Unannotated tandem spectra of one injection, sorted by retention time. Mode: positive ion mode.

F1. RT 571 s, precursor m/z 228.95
strong (>30%): 128.79 146.84 210.93
medium (5-30%): 110.83 140.94 146.19 193.07 209.94
weak (<5%): 82.87 127.03 128.18 145.15 192.42 228.85

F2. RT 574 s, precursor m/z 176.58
strong (>30%): 158.02 158.89 176.83
medium (5-30%): 130.66 134.88 149.08 150.55 152.32 161.90
weak (<5%): 90.81 114.61 119.01 136.01 170.76

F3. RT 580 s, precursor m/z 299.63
strong (>30%): 203.90 211.18 247.21 270.37 274.67 276.55 280.92 282.34 299.81
medium (5-30%): 177.54 230.00 246.34 263.12 271.56

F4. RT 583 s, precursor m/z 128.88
strong (>30%): 110.93
medium (5-30%): 45.97 64.96 71.97 84.37 86.86 100.92 110.29 117.80 128.84
weak (<5%): 83.01 125.85

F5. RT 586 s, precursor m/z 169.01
strong (>30%): 70.00 140.96
medium (5-30%): 97.95 152.04
weak (<5%): 96.20 109.70 122.85 124.13 125.12 139.70 142.14 144.46 145.44

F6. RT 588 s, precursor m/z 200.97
strong (>30%): 128.80
medium (5-30%): 100.99 110.80 128.08 146.76 173.10 182.73
weak (<5%): 144.88 146.08 152.94 165.19 172.45 176.76 177.44

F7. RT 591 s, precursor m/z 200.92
strong (>30%): 128.82 182.89
medium (5-30%): 110.92 128.03 146.71 172.97
weak (<5%): 100.91 136.71 143.16 152.81 155.22 164.78 171.73 175.74

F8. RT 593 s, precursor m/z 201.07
strong (>30%): 128.81 182.90
medium (5-30%): 110.75 146.60 152.80 173.05
weak (<5%): 101.04 118.67 127.87 154.83 156.00 159.21 164.97 186.84

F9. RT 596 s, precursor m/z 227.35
strong (>30%): 209.04
medium (5-30%): 85.78 116.84 134.60 190.70 198.96 209.90
weak (<5%): 99.67 152.87 170.83 181.08 182.12 194.76 212.39

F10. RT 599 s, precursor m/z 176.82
strong (>30%): 158.98 176.85
medium (5-30%): 134.94 158.31
weak (<5%): 99.08 107.12 119.98 121.12 128.55 131.15 146.18 149.03 153.81 166.49

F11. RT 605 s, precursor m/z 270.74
strong (>30%): 84.97 153.01 175.03 182.74 210.13 211.23 218.08 224.66 226.11 233.90 247.90 253.30 254.12 258.62

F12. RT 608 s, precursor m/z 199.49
strong (>30%): 121.08 157.85 172.05 175.71 181.03 199.50
medium (5-30%): 84.89 97.09 113.87 142.91 146.84 182.05 182.94 184.04

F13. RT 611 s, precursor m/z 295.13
strong (>30%): 120.15 266.98
medium (5-30%): 119.48 224.91 250.05 277.23
weak (<5%): 90.90 185.00 216.80 222.33 238.29 250.88 253.87 276.45

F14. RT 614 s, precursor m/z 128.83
strong (>30%): 100.86 111.02
medium (5-30%): 86.89 110.26 128.82
weak (<5%): 84.04 99.60

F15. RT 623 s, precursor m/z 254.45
strong (>30%): 116.38 152.51 184.86 212.21 213.85 221.15 225.95 227.35 237.12 238.62 242.85 254.69
medium (5-30%): 171.45 211.24

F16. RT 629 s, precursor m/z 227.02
strong (>30%): 208.99
medium (5-30%): 86.03 95.72 100.08 151.98 198.87 209.80 226.91
weak (<5%): 142.73 148.89 169.39 176.59 181.10 208.17

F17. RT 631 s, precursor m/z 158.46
strong (>30%): 88.81 106.77 124.81 128.84 146.68
medium (5-30%): 96.96 120.04 124.21 130.98 131.68 140.82 147.78 152.57 153.74

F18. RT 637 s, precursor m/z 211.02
strong (>30%): 70.02 85.99 128.85 183.16 192.84 193.97
medium (5-30%): 126.81 137.38 138.16 141.01 154.89 174.85 182.45 191.35

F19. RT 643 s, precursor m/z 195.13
strong (>30%): 134.99 137.95
medium (5-30%): 58.11 70.01 84.97 86.07 121.23 177.12 194.96
weak (<5%): 80.85 134.39 138.60 147.76 160.28

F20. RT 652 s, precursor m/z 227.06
strong (>30%): 209.04
medium (5-30%): 86.01 100.01 158.78 181.06 182.08 190.70 194.96 199.01 226.87
weak (<5%): 130.90 184.04 208.21 220.32

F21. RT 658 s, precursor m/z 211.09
strong (>30%): 69.93 183.05 192.88
medium (5-30%): 85.88 110.51 126.99 128.25 137.97 141.03 153.60 155.03 192.17 194.06 210.91

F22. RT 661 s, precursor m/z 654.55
strong (>30%): 501.81 555.36 590.50 597.84 610.43 635.26 636.28
medium (5-30%): 611.10 611.73 615.96 618.28

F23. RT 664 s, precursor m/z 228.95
strong (>30%): 128.86 146.80 210.90
medium (5-30%): 82.86 110.85 128.13 141.00 192.88 209.95
weak (<5%): 70.90 100.87 126.63 140.25 228.97

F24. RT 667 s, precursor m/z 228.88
strong (>30%): 128.80 146.81 210.91
medium (5-30%): 110.80 140.92 192.87 210.24
weak (<5%): 71.07 83.01 100.97 145.82 195.96 200.04 209.32

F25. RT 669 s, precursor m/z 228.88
strong (>30%): 128.89 146.80 210.93
medium (5-30%): 140.42 141.02 192.91 210.17
weak (<5%): 82.86 110.62 127.78 145.86 159.13 169.04 173.17

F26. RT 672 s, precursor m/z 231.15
strong (>30%): 148.71 156.86 186.74 189.87 195.05 203.14 212.19 213.00 214.10 225.36
medium (5-30%): 110.71 140.23 170.79 207.65

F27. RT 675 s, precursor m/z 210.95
strong (>30%): 85.79 168.85 183.09 192.93
medium (5-30%): 69.97 127.08 128.92 138.07 140.94 147.06 154.89 167.87 174.99 194.09

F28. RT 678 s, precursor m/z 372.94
strong (>30%): 336.08 355.22
medium (5-30%): 221.77 259.05 267.89 304.66 332.63 345.79 347.11 348.84 349.83 351.55 356.43 357.07

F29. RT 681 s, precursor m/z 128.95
strong (>30%): 110.95
medium (5-30%): 84.12 100.89 109.85 128.87
weak (<5%): 82.08 118.51

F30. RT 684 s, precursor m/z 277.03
strong (>30%): 136.06 249.03
medium (5-30%): 85.99 135.45 146.98 171.03 231.80
weak (<5%): 91.02 106.99 118.68 153.05 178.76 230.92 259.08

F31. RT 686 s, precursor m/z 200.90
strong (>30%): 128.82 182.90
medium (5-30%): 100.81 110.91 146.28 146.90 173.02
weak (<5%): 126.80 127.82 148.67 153.01 165.00 167.95 182.14

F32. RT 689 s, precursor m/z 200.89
strong (>30%): 128.84
medium (5-30%): 110.81 128.14 146.74 172.92 182.88
weak (<5%): 118.58 144.86 152.85 154.44 155.05 164.74 176.51 177.52

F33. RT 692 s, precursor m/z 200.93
strong (>30%): 128.81 182.95
medium (5-30%): 110.88 127.98 146.81 172.99
weak (<5%): 87.07 100.90 106.85 110.24 126.12 127.07 155.52 164.74

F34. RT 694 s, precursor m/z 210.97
strong (>30%): 69.93 183.00 192.98 194.03
medium (5-30%): 71.00 86.12 110.70 113.49 118.88 126.98 137.98 141.02 154.93 174.96

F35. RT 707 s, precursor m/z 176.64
strong (>30%): 158.94 176.87
medium (5-30%): 69.31 78.68 99.00 130.08 135.02 148.16 149.08 153.55 157.80 160.46 172.62
weak (<5%): 147.17

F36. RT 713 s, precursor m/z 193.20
strong (>30%): 132.75 135.02
medium (5-30%): 58.00 134.02 137.69 151.00 152.24 161.03 164.54 165.31 168.82 169.79 174.91 193.19

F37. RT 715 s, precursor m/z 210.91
strong (>30%): 69.89 85.96 182.98 193.03 194.04
medium (5-30%): 126.92 128.67 138.06 141.07 146.72 149.03 154.88 168.97 174.94

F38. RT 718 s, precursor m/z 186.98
strong (>30%): 128.89 163.69 181.61
medium (5-30%): 88.83 114.02 114.90 135.72 145.88 146.60 159.33 168.82 170.22 172.88 176.85

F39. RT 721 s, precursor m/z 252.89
strong (>30%): 106.94 155.19 193.08 197.06 215.76 226.84 228.98 234.37 239.84 246.82
medium (5-30%): 98.84 194.16 235.09 236.30

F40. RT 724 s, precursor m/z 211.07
strong (>30%): 182.98 193.00 193.99
medium (5-30%): 69.81 85.91 110.96 127.02 138.23 147.01 155.06 167.12 174.94
weak (<5%): 128.80 191.95

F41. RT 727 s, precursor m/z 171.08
strong (>30%): 71.95 125.92 142.96
medium (5-30%): 89.06 91.86 125.24 129.80
weak (<5%): 71.13 92.88 97.87 113.65 114.57 124.61 147.43

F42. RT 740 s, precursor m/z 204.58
strong (>30%): 93.82 149.10 162.96 176.89 178.50 186.37 187.04 187.88
medium (5-30%): 83.94 93.16 129.03 134.02 175.91 199.39

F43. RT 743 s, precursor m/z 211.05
strong (>30%): 69.98 182.98 192.96 194.00
medium (5-30%): 85.92 126.96 128.97 138.11 140.91 154.89 167.11 175.20 204.49 210.93

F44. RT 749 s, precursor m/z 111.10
strong (>30%): 82.85 98.04 106.78
medium (5-30%): 54.80 66.95 68.96 69.77 96.61 99.16 99.76 105.27 107.94

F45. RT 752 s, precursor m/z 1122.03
strong (>30%): 758.14 878.08 990.06
medium (5-30%): 623.99 674.54 778.32 789.69 858.80 877.46 890.17 1064.03 1077.88
weak (<5%): 554.68 767.04

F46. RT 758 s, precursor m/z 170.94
strong (>30%): 85.96 96.97 125.94 142.93
medium (5-30%): 68.75 91.95 101.05 113.86 114.69 125.28 153.02 153.86
weak (<5%): 74.94 98.02

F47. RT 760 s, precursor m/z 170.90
strong (>30%): 85.86 114.77 125.82 142.81 153.79
medium (5-30%): 68.82 74.84 84.08 88.88 97.10 98.10 100.90 113.92 152.90

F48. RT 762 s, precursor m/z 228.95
strong (>30%): 128.81 146.83 210.88
medium (5-30%): 110.93 140.82 193.02
weak (<5%): 70.89 82.84 100.89 128.16 169.04 187.03 200.95 209.97

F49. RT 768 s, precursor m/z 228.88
strong (>30%): 128.76 146.78 210.89
medium (5-30%): 140.87 193.08 209.76
weak (<5%): 82.89 110.95 145.09 145.95 172.12 173.00 188.92 211.88

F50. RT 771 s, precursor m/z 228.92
strong (>30%): 128.83 146.75 210.93
medium (5-30%): 82.85 140.79 192.81 209.51
weak (<5%): 70.99 128.20 187.70 200.87 203.60 210.20 228.89

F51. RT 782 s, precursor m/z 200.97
strong (>30%): 128.80 182.89
medium (5-30%): 110.90 128.07 146.73
weak (<5%): 100.97 145.83 152.75 160.11 172.02 172.81 176.69 177.52 201.05

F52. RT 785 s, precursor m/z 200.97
strong (>30%): 128.81
medium (5-30%): 110.84 146.80 182.95
weak (<5%): 100.93 110.15 127.82 141.89 158.47 165.05 177.50 200.83

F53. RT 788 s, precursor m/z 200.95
strong (>30%): 128.79 182.95
medium (5-30%): 110.82 128.07 146.69 152.98
weak (<5%): 69.81 100.85 158.19 159.74 168.74 176.77 177.69 182.05

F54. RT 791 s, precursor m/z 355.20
strong (>30%): 284.84 285.81
medium (5-30%): 268.84 270.18 283.31 284.16 288.37 302.16 305.66 307.61 325.11 331.49 339.13
weak (<5%): 274.22

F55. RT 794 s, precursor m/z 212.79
strong (>30%): 116.80
medium (5-30%): 69.74 81.07 98.90 113.02 115.83 163.37 166.60 177.00 184.11 184.87 194.02 195.08 212.97

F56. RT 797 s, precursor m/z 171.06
strong (>30%): 85.98 114.86 125.93 143.00
medium (5-30%): 68.92 87.03 96.94 113.86 125.23 153.62
weak (<5%): 74.98 97.90 142.35 152.53

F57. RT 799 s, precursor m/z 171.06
strong (>30%): 85.94 125.86
medium (5-30%): 86.93 96.89 98.00 114.09 114.96 142.96 153.61
weak (<5%): 124.41 125.05 132.12 141.92 152.28

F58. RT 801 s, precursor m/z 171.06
strong (>30%): 114.90 125.89 142.97
medium (5-30%): 85.92 86.98 96.79 98.00 113.87 153.27
weak (<5%): 69.96 83.13 125.06 147.45 153.90

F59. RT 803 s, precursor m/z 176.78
strong (>30%): 158.94 176.81
medium (5-30%): 129.99 135.07 148.96 157.85
weak (<5%): 100.81 131.11 134.05 136.79 146.46 147.87 153.70 165.91

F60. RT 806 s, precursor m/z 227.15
strong (>30%): 85.96 182.08 198.98 209.06 210.08
medium (5-30%): 67.93 135.93 142.95 152.94 154.05 170.96 181.06 226.99
weak (<5%): 165.89

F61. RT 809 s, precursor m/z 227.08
strong (>30%): 86.01 182.10 198.97 209.15 210.15
medium (5-30%): 135.98 142.99 152.96 170.89 181.13
weak (<5%): 67.98 113.97 203.92 208.45

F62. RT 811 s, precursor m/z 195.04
strong (>30%): 70.04 135.01 137.99
medium (5-30%): 69.33 137.16 151.06 166.85 194.98
weak (<5%): 57.88 97.74 109.76 171.51 175.71 177.29

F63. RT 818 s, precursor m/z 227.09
strong (>30%): 85.94 199.07 209.04
medium (5-30%): 68.22 100.06 117.12 152.81 159.02 170.92 180.93 181.93 210.14 227.08
weak (<5%): 145.33

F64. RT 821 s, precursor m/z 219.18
strong (>30%): 203.01
medium (5-30%): 95.13 196.64 204.12
weak (<5%): 121.04 155.85 160.88 173.24 175.85 188.82 190.98 201.02 213.59 218.80

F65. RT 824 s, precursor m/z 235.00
strong (>30%): 207.03
medium (5-30%): 120.01 161.94 179.14 189.00 216.97
weak (<5%): 87.00 90.92 129.13 136.89 159.90 186.69 205.48 228.24

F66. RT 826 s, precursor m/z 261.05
strong (>30%): 136.05 233.03
medium (5-30%): 136.85 146.98 155.01
weak (<5%): 107.07 119.01 170.95 210.70 215.89 232.22 242.96 244.12 260.91

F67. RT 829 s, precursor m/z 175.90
strong (>30%): 130.16 157.03 158.14
medium (5-30%): 103.88 132.82 133.86 134.94 146.85 148.10 151.99 158.79 160.17 172.50
weak (<5%): 117.97

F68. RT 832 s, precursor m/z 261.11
strong (>30%): 136.06 232.93
medium (5-30%): 107.36 120.09 146.97 154.97 174.65
weak (<5%): 85.89 135.32 215.19 215.83 231.38 242.23 244.22

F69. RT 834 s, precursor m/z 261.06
strong (>30%): 136.01 232.94
medium (5-30%): 146.95 154.98 215.16
weak (<5%): 107.09 112.88 120.09 188.29 189.82 204.96 215.88 233.92 242.68

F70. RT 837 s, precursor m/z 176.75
strong (>30%): 158.92 176.88
medium (5-30%): 105.97 130.30 147.90 149.09 158.02
weak (<5%): 110.11 135.13 136.83 151.35 153.44 165.99 170.66

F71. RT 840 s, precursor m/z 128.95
strong (>30%): 110.87
medium (5-30%): 85.64 89.09 100.31 101.28 109.78
weak (<5%): 67.72 128.63

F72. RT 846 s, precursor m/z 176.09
strong (>30%): 130.03 147.87 158.06
medium (5-30%): 80.00 104.93 119.19 135.90 147.05 176.05
weak (<5%): 69.90 92.87 156.54 157.28 158.94

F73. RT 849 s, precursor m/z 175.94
strong (>30%): 130.12 158.08
medium (5-30%): 104.27 120.29 128.90 147.08 147.97 175.82
weak (<5%): 88.19 105.16 119.27 152.85 159.02 170.76

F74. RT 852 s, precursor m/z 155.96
strong (>30%): 58.16 69.99 113.91 126.86 127.81 131.58 137.11
medium (5-30%): 71.87 92.85 98.05 112.21 139.10 143.71 152.03

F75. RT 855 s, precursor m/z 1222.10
strong (>30%): 878.16 978.12 989.96 1090.01 1090.91
medium (5-30%): 644.08 666.07 767.03 778.90 858.11 878.83 957.83 978.93 1070.93

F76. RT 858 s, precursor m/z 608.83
strong (>30%): 462.47 547.39 565.09
medium (5-30%): 226.13 239.07 330.82 378.88 400.75 410.27 437.83 527.21 545.64 571.70 574.22

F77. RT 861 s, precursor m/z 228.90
strong (>30%): 128.82 146.87 192.94 210.27 210.98
medium (5-30%): 83.03 100.84 130.61 140.86 146.19 169.74 181.77
weak (<5%): 110.93 114.09

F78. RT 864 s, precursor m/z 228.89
strong (>30%): 128.82 146.80 210.16 210.96
medium (5-30%): 82.65 100.94 110.89 140.48 154.52 175.10 192.74 228.95
weak (<5%): 85.78 199.95

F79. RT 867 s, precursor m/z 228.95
strong (>30%): 128.80 146.85 210.14 210.95
medium (5-30%): 85.93 86.92 100.81 111.10 128.19 140.81 169.77 182.13 193.06 213.29

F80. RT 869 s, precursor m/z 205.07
strong (>30%): 120.12 176.92
medium (5-30%): 132.09 159.97
weak (<5%): 119.49 130.95 147.90 148.81 158.89 175.12 176.06 187.17 191.76

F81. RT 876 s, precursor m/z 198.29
strong (>30%): 168.99
medium (5-30%): 69.98 112.89 140.97 152.17 170.02 180.22
weak (<5%): 71.98 100.16 125.01 153.90 154.95 156.70 198.31

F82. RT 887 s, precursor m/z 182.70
strong (>30%): 141.85 153.98 159.66
medium (5-30%): 69.99 71.23 86.01 87.08 128.89 152.89 158.73 163.86 165.08 177.90 182.63

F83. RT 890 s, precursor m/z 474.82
strong (>30%): 248.80 288.22 301.58 356.74 380.38 431.39 444.81 456.88
medium (5-30%): 289.90 323.15 342.79 405.42 413.52 421.72

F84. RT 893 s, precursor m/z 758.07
strong (>30%): 378.65 511.36 518.06 545.97 586.58 671.63 678.29 683.35 694.15 697.71 700.20 727.83 728.58 740.14

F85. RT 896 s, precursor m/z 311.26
strong (>30%): 286.69 288.98 300.11 300.78
medium (5-30%): 253.34 276.21 283.05 293.23 302.02 303.61 304.93 306.47 308.56 311.37

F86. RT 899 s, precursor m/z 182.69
strong (>30%): 159.61
medium (5-30%): 97.00 128.58 134.65 141.31 142.03 152.97 154.10 154.88 157.91 158.76 165.17 167.99 182.74

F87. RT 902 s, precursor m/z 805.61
strong (>30%): 510.84 579.10 629.05 647.60 731.67 774.39 787.36 791.99
medium (5-30%): 566.32 634.66 644.13 659.75 768.74 777.06

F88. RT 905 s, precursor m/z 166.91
strong (>30%): 143.72 148.98
medium (5-30%): 124.89 125.84 139.02 140.93 142.88 157.32
weak (<5%): 59.90 80.12 95.87 120.13 158.77 161.43

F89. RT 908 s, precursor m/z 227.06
strong (>30%): 85.94 199.03
medium (5-30%): 114.09 135.89 152.90 180.88 210.16
weak (<5%): 68.08 151.94 154.05 158.47 170.96 181.93 183.06

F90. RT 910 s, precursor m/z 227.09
strong (>30%): 86.00 199.00
medium (5-30%): 85.18 135.91 142.91 153.03 170.87 180.99 183.02 210.17
weak (<5%): 67.99 110.11 114.10 182.01

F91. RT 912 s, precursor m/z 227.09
strong (>30%): 85.89 199.03
medium (5-30%): 68.08 114.17 135.95 152.87 154.14 171.09 181.06 209.93
weak (<5%): 143.32 149.92 170.40 208.92

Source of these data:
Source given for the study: lichen-associated bacterial communities
MS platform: Ion trap LC/MS Thermo
Preparation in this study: Bacterial extracts analysed by LC-MS on a Thermo ion trap instrument in positive ionisation mode.
Sample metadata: method: positive mode, ion trap LC-MS
Title: lichen-associated bacterial communities extracts positive mode
